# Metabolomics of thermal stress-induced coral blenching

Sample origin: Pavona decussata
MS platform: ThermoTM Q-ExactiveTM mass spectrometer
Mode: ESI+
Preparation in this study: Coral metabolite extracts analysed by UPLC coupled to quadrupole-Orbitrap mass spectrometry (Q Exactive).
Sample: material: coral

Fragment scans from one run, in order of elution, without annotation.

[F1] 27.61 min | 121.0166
{121.017, 4.4}, {111.023, 49.2}, {107.001, 23.1}, {106.963, 29.5}, {106.004, 9.0}, {102.971, 6.1}, {97.008, 36.6}, {88.991, 5.4}, {88.953, 100.0}, {84.960, 24.9}, {60.958, 17.8}, {56.965, 4.3}

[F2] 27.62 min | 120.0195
{120.020, 9.8}, {111.023, 37.5}, {107.001, 17.7}, {106.963, 24.9}, {106.004, 34.3}, {105.003, 100.0}, {102.970, 6.9}, {97.008, 32.5}, {91.055, 42.0}, {88.953, 89.5}, {87.994, 9.1}, {87.956, 9.0}, {86.993, 26.2}, {86.964, 8.7}, {86.956, 12.7}, {84.960, 29.9}, {68.982, 11.6}, {60.958, 13.5}

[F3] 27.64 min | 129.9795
{127.034, 11.9}, {120.981, 15.2}, {117.980, 4.9}, {116.972, 14.4}, {115.015, 51.2}, {113.019, 17.3}, {106.963, 5.5}, {102.970, 26.3}, {88.953, 19.1}, {84.960, 100.0}, {83.086, 3.7}, {69.070, 15.4}, {56.965, 7.3}, {55.055, 4.9}

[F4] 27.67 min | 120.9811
{120.981, 5.3}, {111.023, 66.6}, {107.001, 21.1}, {106.963, 24.6}, {106.004, 11.9}, {102.970, 5.8}, {97.008, 51.5}, {93.070, 4.3}, {88.991, 5.0}, {88.953, 100.0}, {87.994, 3.6}, {84.960, 24.7}, {75.945, 4.9}, {67.896, 5.6}, {60.958, 13.3}, {56.965, 3.3}

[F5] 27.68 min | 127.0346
{127.034, 38.9}, {120.981, 14.7}, {116.972, 5.5}, {113.019, 98.1}, {111.024, 5.6}, {109.101, 4.2}, {102.970, 26.9}, {99.003, 21.8}, {97.008, 6.8}, {85.963, 4.9}, {84.960, 100.0}, {81.070, 3.1}, {71.952, 3.1}, {56.965, 8.6}

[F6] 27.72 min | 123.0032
{117.014, 4.1}, {113.019, 94.5}, {111.023, 21.5}, {99.003, 100.0}, {97.008, 35.6}, {80.993, 3.3}, {78.997, 4.4}

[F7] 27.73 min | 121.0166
{121.016, 4.3}, {111.023, 81.2}, {107.052, 4.4}, {107.001, 18.5}, {106.963, 33.8}, {106.004, 8.4}, {104.948, 4.1}, {102.971, 8.5}, {97.008, 61.2}, {93.070, 6.6}, {88.991, 4.9}, {88.953, 100.0}, {84.960, 21.4}, {78.997, 4.5}, {75.946, 4.3}, {70.980, 3.2}, {60.958, 15.4}, {56.965, 4.9}

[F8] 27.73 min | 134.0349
{124.015, 6.8}, {123.014, 33.3}, {121.016, 6.3}, {120.981, 11.3}, {120.020, 11.9}, {119.019, 58.0}, {111.024, 6.9}, {109.035, 4.0}, {107.001, 8.9}, {106.004, 20.9}, {105.003, 100.0}, {104.948, 5.5}, {102.970, 25.8}, {91.024, 6.9}, {87.994, 4.9}, {86.993, 29.0}, {84.960, 93.6}, {68.983, 11.2}

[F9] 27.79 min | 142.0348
{131.974, 70.9}, {128.019, 71.8}, {127.034, 35.0}, {123.014, 11.7}, {119.019, 8.1}, {118.968, 7.6}, {118.035, 19.9}, {113.964, 100.0}, {113.019, 74.7}, {108.959, 9.5}, {105.003, 33.3}, {100.025, 37.8}, {99.003, 13.7}, {90.948, 33.7}, {86.993, 8.8}, {84.960, 21.4}, {72.938, 54.4}, {56.943, 22.6}

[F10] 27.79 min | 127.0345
{127.035, 39.8}, {120.981, 11.6}, {116.972, 5.3}, {113.019, 100.0}, {111.023, 6.0}, {109.101, 4.7}, {102.971, 20.6}, {99.004, 23.0}, {97.008, 6.7}, {85.963, 4.0}, {84.960, 77.5}, {56.965, 6.9}

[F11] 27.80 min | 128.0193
{128.019, 5.6}, {118.035, 3.6}, {116.972, 7.0}, {115.015, 33.4}, {113.019, 100.0}, {111.023, 5.7}, {109.101, 4.1}, {105.003, 5.1}, {100.025, 7.5}, {99.004, 23.1}, {97.008, 7.8}, {84.960, 4.8}, {83.086, 3.9}, {81.070, 3.1}, {69.070, 5.7}, {66.931, 4.1}, {51.941, 5.4}

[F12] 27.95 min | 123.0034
{117.014, 4.5}, {113.019, 95.5}, {111.023, 20.8}, {99.003, 100.0}, {97.008, 42.5}, {81.070, 3.2}, {79.055, 3.8}, {78.997, 5.0}

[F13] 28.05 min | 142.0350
{136.953, 3.6}, {131.974, 73.9}, {128.019, 12.8}, {127.035, 8.9}, {118.035, 4.2}, {113.964, 100.0}, {113.019, 23.3}, {108.958, 11.8}, {105.004, 6.6}, {100.025, 7.2}, {99.003, 5.3}, {90.948, 34.1}, {84.960, 4.2}, {72.938, 55.5}, {56.943, 21.1}, {55.935, 6.2}

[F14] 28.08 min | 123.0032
{117.014, 3.7}, {113.019, 100.0}, {111.023, 23.0}, {99.003, 99.2}, {97.008, 41.8}, {81.070, 3.3}, {79.054, 4.4}

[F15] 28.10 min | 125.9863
{120.981, 14.4}, {113.019, 26.6}, {111.023, 39.8}, {102.970, 28.4}, {99.004, 6.0}, {97.008, 13.4}, {84.960, 100.0}, {56.965, 5.0}, {55.935, 3.1}

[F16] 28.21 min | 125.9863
{120.981, 14.4}, {113.019, 33.1}, {111.023, 46.7}, {102.971, 31.0}, {99.004, 6.9}, {97.008, 14.4}, {84.960, 100.0}, {56.965, 6.2}, {55.935, 8.4}

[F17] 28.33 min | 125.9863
{120.981, 12.6}, {113.019, 27.6}, {111.023, 53.6}, {102.970, 27.0}, {99.003, 8.0}, {97.008, 17.1}, {84.960, 100.0}, {56.965, 6.5}, {55.935, 12.5}

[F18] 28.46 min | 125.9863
{120.981, 14.1}, {113.019, 30.2}, {111.023, 55.5}, {102.971, 25.3}, {99.004, 7.4}, {97.008, 21.8}, {84.960, 100.0}, {81.070, 3.2}, {56.965, 7.2}, {55.935, 14.2}

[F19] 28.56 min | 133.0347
{123.945, 9.2}, {123.014, 11.5}, {122.974, 43.4}, {119.019, 20.5}, {118.943, 9.0}, {108.958, 42.7}, {105.935, 5.3}, {105.003, 31.2}, {104.964, 56.6}, {102.948, 5.3}, {90.948, 100.0}, {88.022, 4.9}, {86.993, 6.7}, {74.953, 6.0}, {72.938, 58.7}, {71.930, 6.3}, {56.943, 30.7}, {55.935, 55.8}

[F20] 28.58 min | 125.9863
{120.981, 14.5}, {113.019, 31.6}, {111.023, 62.3}, {102.970, 27.5}, {99.003, 8.4}, {97.008, 18.5}, {84.960, 100.0}, {81.070, 4.3}, {69.070, 4.1}, {56.965, 6.7}, {55.935, 21.3}

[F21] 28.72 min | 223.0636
{223.064, 52.1}, {178.124, 9.2}, {177.054, 56.0}, {165.054, 13.8}, {149.961, 9.1}, {149.023, 100.0}, {147.982, 13.5}, {123.834, 6.7}

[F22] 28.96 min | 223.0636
{223.063, 41.3}, {201.923, 6.6}, {187.883, 6.5}, {177.054, 35.9}, {165.054, 16.5}, {150.026, 8.0}, {149.961, 6.3}, {149.023, 100.0}, {147.982, 16.0}, {138.100, 6.2}, {121.064, 7.1}, {119.050, 6.5}, {106.906, 6.0}, {81.944, 6.6}, {60.081, 6.8}

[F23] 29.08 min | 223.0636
{223.064, 50.1}, {210.226, 6.1}, {178.122, 6.7}, {177.054, 51.7}, {165.054, 10.4}, {150.027, 8.8}, {149.023, 100.0}, {147.981, 11.1}, {93.071, 5.9}, {58.066, 8.7}

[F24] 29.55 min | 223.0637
{223.064, 55.2}, {177.055, 40.1}, {167.161, 6.8}, {165.055, 19.7}, {157.153, 6.3}, {150.028, 6.8}, {149.024, 100.0}, {147.981, 16.5}, {68.005, 11.0}, {68.002, 8.8}, {53.895, 6.2}

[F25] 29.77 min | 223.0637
{223.063, 47.5}, {212.950, 10.3}, {177.055, 37.9}, {165.054, 12.7}, {149.023, 100.0}, {147.982, 17.8}, {125.961, 8.7}, {86.984, 7.3}, {58.066, 13.8}

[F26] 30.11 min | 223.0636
{223.063, 65.2}, {207.032, 7.6}, {194.162, 11.2}, {177.054, 49.2}, {165.054, 17.9}, {154.027, 6.6}, {149.961, 12.3}, {149.023, 100.0}, {147.981, 22.4}, {121.065, 10.6}, {74.880, 7.7}

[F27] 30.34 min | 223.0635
{223.063, 61.8}, {194.161, 6.5}, {177.054, 37.3}, {165.054, 18.3}, {149.960, 7.1}, {149.023, 100.0}, {147.982, 17.9}, {125.961, 8.5}, {71.011, 5.3}, {58.066, 12.5}

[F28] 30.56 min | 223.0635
{223.064, 57.5}, {194.161, 7.8}, {177.055, 40.3}, {176.150, 5.8}, {165.055, 20.0}, {149.960, 6.2}, {149.023, 100.0}, {147.981, 16.7}, {121.065, 8.2}, {67.052, 6.0}, {58.066, 6.5}

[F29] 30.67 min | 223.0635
{223.063, 68.9}, {177.055, 46.1}, {165.054, 22.5}, {149.961, 11.4}, {149.024, 100.0}, {147.982, 22.6}, {125.961, 8.7}, {119.049, 11.3}, {114.119, 10.3}, {108.871, 9.1}, {93.070, 10.3}, {60.082, 9.5}

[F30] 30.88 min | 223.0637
{223.063, 63.9}, {177.054, 49.6}, {165.055, 25.1}, {149.023, 100.0}, {147.981, 12.4}, {93.070, 9.4}, {61.030, 8.5}, {58.066, 10.3}

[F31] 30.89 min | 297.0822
{281.050, 100.0}, {119.902, 38.0}, {103.743, 33.8}, {88.563, 35.5}, {87.729, 35.9}, {75.206, 32.2}, {69.150, 38.8}
